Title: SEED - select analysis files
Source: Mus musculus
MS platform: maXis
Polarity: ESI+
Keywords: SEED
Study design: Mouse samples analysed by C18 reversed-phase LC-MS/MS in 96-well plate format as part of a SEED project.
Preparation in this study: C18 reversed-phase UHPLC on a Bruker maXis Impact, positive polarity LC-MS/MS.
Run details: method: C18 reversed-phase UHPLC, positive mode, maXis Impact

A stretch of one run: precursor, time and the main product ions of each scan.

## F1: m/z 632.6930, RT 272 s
86.095,56%
101.068,8%
110.069,20%
120.078,96%
121.081,8%
129.099,14%
130.083,15%
147.109,29%
209.135,12%
215.134,9%
233.159,100%
234.163,17%
237.129,9%
243.128,13%
258.102,11%
260.191,29%
261.154,45%
262.156,8%
359.258,8%
371.185,23%
576.332,8%
621.322,10%

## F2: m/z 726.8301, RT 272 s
110.068,28%
136.073,100%
137.076,9%
171.073,25%
189.083,40%
209.098,18%
217.077,54%
223.151,9%
251.097,24%
251.145,17%
279.091,18%
322.181,9%
340.136,22%
377.137,9%
382.236,36%
393.131,12%
425.223,9%
453.217,16%
453.271,18%
495.162,14%
584.310,26%
697.392,20%

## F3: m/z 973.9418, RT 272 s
86.095,81%
217.132,57%
245.126,67%
245.181,87%
345.097,49%
376.219,47%
458.178,48%
548.243,22%
559.223,37%
720.786,34%
729.292,100%
729.795,53%
730.294,38%
785.835,62%
786.334,46%
786.839,23%
851.352,43%
851.851,23%
852.354,27%
899.364,33%
907.890,27%
971.424,22%

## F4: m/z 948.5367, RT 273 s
86.094,10%
120.076,4%
129.099,6%
147.109,11%
233.159,15%
260.191,19%
261.154,18%
262.157,4%
359.257,5%
371.185,6%
374.235,8%
503.275,4%
631.331,7%
703.363,4%
712.376,5%
712.867,4%
744.412,3%
761.418,3%
818.457,3%
881.470,4%
915.532,5%
948.538,100%

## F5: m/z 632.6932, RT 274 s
86.095,66%
101.069,7%
110.069,20%
120.078,100%
121.081,9%
129.099,14%
130.083,15%
147.110,28%
209.135,10%
215.134,9%
233.160,93%
234.163,18%
237.130,10%
243.129,12%
251.146,8%
258.104,9%
260.191,27%
261.154,37%
262.156,7%
350.213,8%
371.185,20%
621.321,10%

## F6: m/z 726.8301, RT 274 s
86.095,25%
110.068,36%
120.077,20%
136.073,100%
137.076,11%
159.088,18%
171.072,21%
189.083,44%
209.098,20%
217.077,60%
251.097,31%
251.146,12%
279.091,23%
340.137,20%
382.235,31%
393.132,12%
394.116,13%
453.219,23%
453.271,17%
495.158,13%
584.312,17%
697.391,19%

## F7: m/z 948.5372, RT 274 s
86.095,21%
120.078,13%
129.100,7%
130.084,9%
136.070,9%
147.109,19%
185.163,6%
215.133,5%
233.159,17%
260.191,13%
261.153,22%
359.260,9%
371.180,8%
374.238,11%
485.266,6%
503.275,7%
597.342,6%
631.332,8%
632.330,5%
775.393,7%
945.518,10%
948.536,100%

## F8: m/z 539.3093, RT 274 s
84.079,5%
86.094,54%
110.071,5%
120.078,66%
121.079,6%
129.100,4%
130.063,4%
136.073,5%
156.074,5%
159.106,4%
166.085,9%
173.092,5%
199.176,6%
233.159,100%
234.164,18%
244.089,4%
260.138,4%
261.154,35%
262.156,10%
272.172,4%
279.166,23%
459.231,4%

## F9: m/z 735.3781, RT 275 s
86.095,10%
120.077,11%
136.073,3%
159.088,3%
201.119,35%
202.121,5%
229.113,37%
230.118,3%
233.160,4%
261.154,5%
272.156,4%
279.164,13%
280.166,3%
344.138,100%
345.141,17%
346.153,2%
429.226,9%
430.232,2%
457.221,16%
458.224,5%
491.202,4%
604.282,6%

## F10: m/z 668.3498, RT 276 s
86.094,37%
110.068,8%
120.078,31%
136.074,12%
147.112,6%
159.090,7%
166.085,6%
187.103,10%
199.175,14%
227.168,10%
229.149,10%
231.110,12%
249.118,81%
250.120,10%
259.103,16%
277.112,100%
278.117,13%
279.163,15%
372.182,6%
390.195,45%
391.199,14%
503.275,6%

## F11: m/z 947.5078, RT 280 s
86.095,14%
110.068,10%
120.078,20%
129.099,11%
136.073,17%
227.099,25%
229.149,14%
244.124,11%
261.152,28%
358.136,44%
360.223,13%
362.202,10%
443.228,12%
471.218,34%
472.218,13%
588.294,100%
589.297,37%
590.297,12%
687.359,11%
717.345,12%
830.431,16%
947.508,32%

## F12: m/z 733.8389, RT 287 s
110.069,32%
136.073,100%
137.076,12%
171.073,29%
189.083,42%
209.098,18%
217.077,60%
223.151,11%
251.097,25%
251.145,22%
279.092,18%
322.180,13%
340.137,23%
393.133,12%
396.252,31%
425.225,10%
453.218,19%
467.289,15%
495.163,16%
566.299,10%
598.326,21%
711.406,22%

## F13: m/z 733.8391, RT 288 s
110.069,30%
129.063,9%
136.073,100%
171.073,18%
189.084,26%
209.098,17%
217.078,46%
223.151,14%
230.071,9%
251.097,21%
251.146,16%
279.091,17%
322.180,8%
340.137,24%
377.138,10%
396.251,20%
425.224,10%
453.219,13%
467.286,15%
495.163,12%
598.326,16%
711.410,13%

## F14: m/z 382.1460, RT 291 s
182.046,100%
183.048,6%
184.041,5%
194.046,27%
250.107,89%
251.109,7%
252.105,2%
382.148,9%

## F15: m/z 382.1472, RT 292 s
182.045,100%
183.050,6%
184.042,3%
194.046,24%
250.107,69%
251.106,9%
380.253,2%
382.144,7%

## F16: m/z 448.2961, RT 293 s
86.094,3%
93.067,1%
120.078,1%
132.100,1%
201.123,1%
286.181,1%
386.260,3%
446.277,2%
448.295,100%

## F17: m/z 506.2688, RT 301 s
107.082,3%
135.113,3%
147.113,4%
159.114,3%
175.142,2%
201.163,3%
213.160,7%
227.177,3%
241.189,4%
245.148,6%
247.165,4%
261.179,4%
273.179,3%
313.211,3%
337.246,3%
355.256,100%
356.259,25%
357.263,3%
373.267,19%
374.272,6%
413.259,14%

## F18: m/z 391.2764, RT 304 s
95.084,11%
105.067,14%
107.083,14%
119.083,12%
121.099,14%
131.083,12%
133.099,21%
135.114,23%
145.098,22%
147.114,32%
149.130,12%
159.114,53%
161.130,36%
173.129,25%
175.145,12%
177.123,14%
195.135,14%
199.144,18%
213.159,16%
337.247,24%
355.257,100%
356.260,22%

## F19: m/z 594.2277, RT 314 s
126.020,35%
208.059,23%
225.157,9%
229.153,9%
243.166,9%
262.103,8%
335.231,53%
336.233,16%
337.247,17%
338.250,9%
353.242,33%
354.242,11%
404.272,8%
460.244,45%
461.249,16%
462.258,62%
463.260,10%
478.251,100%
479.259,22%
480.268,12%
496.263,11%
591.325,8%

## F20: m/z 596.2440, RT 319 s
126.019,22%
161.130,6%
199.144,6%
208.060,16%
227.138,15%
227.174,6%
319.238,15%
335.230,16%
336.232,6%
337.246,45%
338.250,14%
352.150,5%
353.240,7%
460.245,11%
462.260,100%
463.263,31%
464.263,7%
478.254,19%
480.271,12%
547.285,8%
565.298,5%
575.282,9%

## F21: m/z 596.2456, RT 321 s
126.020,22%
159.114,5%
185.130,4%
199.146,5%
208.061,15%
209.129,6%
213.159,6%
225.162,4%
227.140,14%
227.177,5%
241.191,5%
319.237,16%
320.237,5%
335.231,6%
337.247,51%
338.250,14%
460.246,6%
462.260,100%
463.263,31%
464.262,8%
478.256,10%
480.267,8%

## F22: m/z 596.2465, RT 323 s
126.020,21%
185.129,3%
199.146,7%
208.062,13%
209.129,7%
213.158,6%
227.140,12%
227.175,5%
228.144,4%
241.190,5%
295.204,4%
319.238,14%
320.239,3%
335.235,5%
337.247,44%
338.250,13%
462.260,100%
463.264,33%
464.263,9%
478.254,4%
480.271,10%
531.290,3%

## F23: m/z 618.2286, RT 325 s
148.002,68%
393.963,13%
395.250,72%
396.253,24%
413.970,13%
415.967,17%
455.980,15%
462.259,15%
464.260,16%
475.988,16%
477.981,26%
484.240,77%
485.243,29%
502.253,84%
503.253,38%
520.261,100%
521.266,28%
522.256,12%
536.262,11%
538.272,16%
539.996,79%
558.007,29%

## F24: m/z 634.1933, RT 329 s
148.001,2%
395.248,4%
484.240,4%
502.255,8%
518.219,3%
520.263,13%
521.263,3%
534.210,4%
536.226,100%
537.228,31%
538.223,10%
539.233,3%
554.232,11%
555.240,5%

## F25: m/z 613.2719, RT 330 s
126.018,7%
148.000,6%
159.116,5%
208.061,5%
213.158,4%
227.142,4%
319.235,5%
320.242,4%
337.247,29%
338.251,8%
395.253,5%
462.260,100%
463.265,32%
464.265,5%
480.272,20%
481.270,4%
484.242,8%
498.281,13%
502.250,7%
520.260,8%
529.278,4%
538.275,4%

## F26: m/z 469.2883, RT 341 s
111.079,59%
121.100,12%
123.079,100%
133.099,14%
137.094,13%
145.098,13%
147.115,15%
149.093,15%
159.114,21%
161.132,17%
171.113,14%
173.129,18%
175.145,14%
185.130,13%
187.145,24%
191.140,23%
205.156,23%
377.280,61%
378.283,17%
379.291,15%
423.285,26%
469.288,20%

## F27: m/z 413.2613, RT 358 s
411.246,100%
413.258,16%

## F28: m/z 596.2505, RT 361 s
126.021,15%
146.059,6%
159.115,9%
162.053,37%
190.049,23%
199.145,6%
208.059,43%
209.132,7%
213.161,8%
227.141,11%
227.178,8%
241.190,7%
319.236,12%
337.249,46%
338.251,19%
355.259,25%
356.260,6%
462.263,100%
463.265,26%
464.264,7%
480.274,11%
577.333,7%

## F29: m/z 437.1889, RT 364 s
95.085,5%
158.091,6%
175.113,5%
175.150,5%
189.158,6%
191.178,6%
203.177,7%
371.203,6%
376.277,5%
435.328,15%
437.189,100%

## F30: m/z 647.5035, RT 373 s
81.069,4%
95.086,4%
97.101,2%
109.100,9%
121.100,4%
123.116,6%
135.117,3%
137.130,4%
147.114,4%
149.130,3%
161.134,2%
181.126,3%
243.208,6%
261.218,20%
262.221,3%
279.230,100%
280.232,18%
281.241,3%
297.239,18%
298.240,6%
315.251,3%
629.488,3%

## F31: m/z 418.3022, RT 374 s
83.060,6%
107.084,11%
110.070,80%
111.076,5%
121.103,6%
147.115,11%
156.074,100%
175.145,6%
357.274,27%
415.278,20%
416.282,26%
418.302,14%

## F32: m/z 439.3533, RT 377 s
95.085,44%
98.975,28%
107.084,36%
109.100,43%
119.084,35%
121.100,52%
123.116,34%
133.100,32%
135.115,60%
137.131,36%
147.115,41%
149.131,84%
163.146,28%
174.990,32%
189.162,100%
191.177,42%
193.001,42%
201.163,89%
203.177,89%
205.193,67%
215.177,38%
395.011,35%

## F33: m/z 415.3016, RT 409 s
115.036,14%
337.204,9%
355.213,11%
415.302,100%

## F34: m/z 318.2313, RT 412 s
83.086,40%
95.084,38%
97.099,42%
109.102,57%
119.085,51%
133.100,57%
135.118,74%
147.118,77%
161.134,44%
179.147,37%
309.172,100%

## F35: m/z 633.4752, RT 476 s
319.227,11%
320.231,3%
337.238,100%
338.241,21%
339.243,2%
633.475,34%

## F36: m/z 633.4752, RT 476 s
319.227,12%
320.231,3%
337.238,100%
338.241,20%
339.245,2%
633.476,31%

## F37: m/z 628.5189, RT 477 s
81.071,7%
95.086,9%
109.101,8%
121.102,3%
123.118,7%
135.119,5%
137.135,5%
147.117,5%
151.149,3%
155.106,3%
161.133,5%
165.127,3%
173.121,4%
179.144,8%
243.213,8%
261.222,17%
262.224,6%
279.234,63%
280.239,9%
297.245,10%
319.226,12%
337.238,100%

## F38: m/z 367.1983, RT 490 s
97.971,5%
105.003,7%
115.981,6%
119.017,6%
209.055,5%
210.057,6%
227.061,11%
228.063,4%
237.081,5%
329.147,4%
367.199,100%

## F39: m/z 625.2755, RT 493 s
393.978,3%
413.979,2%
455.993,3%
466.241,3%
475.999,3%
477.992,4%
521.261,3%
538.265,8%
539.264,4%
540.013,11%
541.012,2%
558.025,5%
565.256,6%
566.257,5%
622.037,100%
623.040,23%
625.275,18%

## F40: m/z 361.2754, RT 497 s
319.198,23%
320.199,8%
337.208,100%
338.217,20%
339.219,6%
355.222,18%
356.221,5%
361.275,5%

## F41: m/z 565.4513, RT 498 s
293.212,13%
294.217,2%
295.228,12%
296.232,2%
563.273,1%
565.451,100%

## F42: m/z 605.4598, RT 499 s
325.216,100%
326.219,20%
591.266,4%

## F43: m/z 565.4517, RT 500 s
170.156,2%
293.213,12%
294.216,1%
295.225,10%
296.232,4%
309.284,1%
544.488,1%
562.489,3%
563.281,2%
563.435,12%
563.502,1%
565.452,100%

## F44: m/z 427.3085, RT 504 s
113.002,5%
119.087,4%
133.105,6%
159.119,5%
161.134,7%
175.151,5%
189.168,7%
201.167,9%
203.182,5%
215.185,6%
229.197,7%
425.288,5%
427.307,100%

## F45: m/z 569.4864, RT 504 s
83.087,29%
95.087,35%
97.103,46%
109.103,29%
111.118,36%
121.102,47%
123.118,24%
133.103,33%
135.118,47%
147.119,36%
149.134,26%
151.114,26%
153.130,25%
161.135,37%
165.129,30%
179.146,24%
217.198,82%
235.209,94%
245.230,37%
253.220,100%
263.241,57%
281.252,70%

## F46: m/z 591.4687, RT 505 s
293.213,13%
294.217,2%
310.313,1%
321.245,11%
322.247,2%
533.262,1%
591.468,100%

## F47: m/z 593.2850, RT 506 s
293.213,6%
294.217,1%
310.314,1%
321.244,5%
447.222,1%
460.231,2%
461.239,2%
505.234,2%
533.263,16%
534.268,6%
535.270,1%
564.244,1%
565.252,1%
565.289,1%
591.469,40%
593.285,100%

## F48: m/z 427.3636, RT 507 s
95.089,24%
147.120,32%
149.099,33%
161.137,31%
165.093,100%
166.097,31%
203.112,21%
205.126,36%
255.215,21%
425.353,23%

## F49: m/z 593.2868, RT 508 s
293.214,14%
309.289,3%
309.332,3%
310.316,13%
311.318,5%
321.246,10%
327.343,2%
461.246,3%
505.234,4%
533.263,18%
534.269,5%
590.448,3%
591.469,90%
593.286,100%

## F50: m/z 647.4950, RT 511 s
333.246,15%
334.249,3%
337.240,100%
338.244,20%
647.495,38%

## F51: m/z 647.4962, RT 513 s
309.285,4%
333.246,12%
334.248,3%
337.241,100%
338.243,22%
644.450,2%
645.485,3%
647.497,46%

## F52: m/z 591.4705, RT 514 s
291.197,8%
293.212,11%
294.215,2%
295.228,21%
296.231,3%
309.281,6%
309.329,2%
310.315,6%
319.230,49%
320.233,12%
321.245,8%
327.341,3%
533.260,5%
534.269,3%
588.559,2%
589.260,3%
589.317,3%
589.454,100%
591.468,52%

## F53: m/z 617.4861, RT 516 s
319.230,100%
320.234,22%
321.245,72%
322.249,13%
615.591,2%
617.486,46%

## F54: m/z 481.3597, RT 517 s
124.938,7%
137.061,22%
156.964,5%
190.089,6%
417.384,7%
447.232,11%
465.325,7%
479.262,12%
479.351,13%
481.361,100%

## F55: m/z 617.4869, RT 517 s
319.230,100%
320.234,20%
321.246,71%
322.250,12%
476.001,2%
477.998,3%
540.014,5%
597.406,4%
614.457,2%
615.464,5%
615.587,9%
617.488,37%

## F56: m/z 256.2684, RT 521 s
70.066,7%
83.089,5%
84.082,14%
97.102,9%
238.257,19%
239.258,5%
256.269,100%

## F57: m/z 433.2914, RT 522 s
169.025,12%
188.110,42%
201.119,9%
202.125,19%
203.122,21%
214.127,10%
216.142,89%
217.148,21%
231.154,46%
349.197,8%
361.200,11%
372.207,9%
375.214,62%
376.218,27%
377.231,35%
387.219,9%
389.231,8%
416.267,24%
417.262,100%
418.265,39%
419.271,11%
433.293,86%

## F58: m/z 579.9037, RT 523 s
87.046,100%
139.079,10%
145.090,13%
203.132,20%
309.287,14%
559.381,28%
577.373,21%
577.441,11%

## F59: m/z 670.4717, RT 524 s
117.095,5%
118.096,1%
157.104,1%
175.136,6%
186.125,1%
233.184,2%
313.208,1%
314.213,1%
331.213,2%
389.257,2%
447.303,1%
505.349,1%
587.262,1%
661.464,1%
667.422,2%
670.471,100%

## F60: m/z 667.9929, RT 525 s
87.047,26%
117.094,100%
175.137,71%
215.153,24%
233.179,36%
291.227,22%
309.286,31%
313.203,22%
389.257,28%
505.348,21%
621.430,21%
665.479,29%
666.491,20%

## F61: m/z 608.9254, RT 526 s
81.031,6%
87.046,100%
88.049,10%
117.091,7%
175.137,8%
203.132,16%
233.178,7%
255.166,5%
261.176,7%
359.213,8%
417.254,9%
475.303,8%
533.341,6%
547.281,15%
548.289,6%
561.380,5%
588.399,29%
588.905,17%
589.394,8%
591.383,6%
607.303,78%
607.392,6%

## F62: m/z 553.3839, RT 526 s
87.047,3%
133.089,1%
135.120,1%
147.122,1%
184.893,1%
217.202,1%
223.071,3%
225.045,1%
237.220,1%
253.223,2%
299.071,1%
310.288,1%
355.076,3%
550.641,12%
551.285,2%
551.642,7%
553.383,100%

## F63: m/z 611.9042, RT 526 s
87.046,22%
88.049,1%
168.071,2%
203.132,6%
261.180,2%
279.238,3%
341.202,2%
355.078,3%
417.255,3%
457.285,1%
475.294,2%
533.342,2%
548.283,4%
549.286,2%
588.398,10%
588.904,4%
589.402,3%
591.381,1%
608.308,11%
609.311,11%
610.313,1%
611.905,100%
